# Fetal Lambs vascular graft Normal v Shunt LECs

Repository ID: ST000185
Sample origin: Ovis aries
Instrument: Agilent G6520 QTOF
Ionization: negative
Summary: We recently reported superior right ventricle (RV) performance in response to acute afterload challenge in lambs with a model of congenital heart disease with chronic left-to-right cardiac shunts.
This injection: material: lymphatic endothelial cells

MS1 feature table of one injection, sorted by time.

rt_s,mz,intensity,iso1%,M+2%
160,999.918,9.4e2,-,-
160,442.935,8.9e2,-,-
160,340.965,8.9e2,-,-
160,253.214,8.6e2,-,-
160,265.036,8.5e2,-,-
160,414.851,8.5e2,-,-
161,420.883,1.3e3,-,-
161,188.940,1.3e3,-,-
161,1058.036,1.3e3,-,-
161,125.096,8.9e2,-,-
162,227.952,1.6e3,-,-
162,432.910,1.6e3,-,-
162,321.211,1.5e3,-,-
162,307.198,1.4e3,-,-
162,468.896,1.4e3,-,-
162,394.845,1.3e3,-,-
162,205.904,1.2e3,-,-
162,187.099,1.2e3,-,-
162,444.932,1.1e3,-,-
162,422.877,1.0e3,-,-
162,440.934,1.0e3,-,-
162,263.928,9.4e2,-,-
162,1001.925,8.8e2,-,-
162,448.896,8.5e2,-,-
163,299.199,1.4e3,-,-
163,256.899,1.3e3,-,-
163,460.911,1.0e3,-,-
163,143.021,1.0e3,-,-
164,264.161,1.6e3,-,-
164,944.941,1.5e3,-,-
164,438.858,1.3e3,-,-
164,436.869,1.2e3,-,-
164,249.975,1.2e3,-,-
164,844.949,1.0e3,-,-
164,486.939,1.0e3,-,-
164,352.849,9.9e2,-,-
164,522.932,8.6e2,-,-
164,61.988,7.7e2,-,-
165,544.963,1.2e3,-,-
166,186.965,1.2e3,-,-
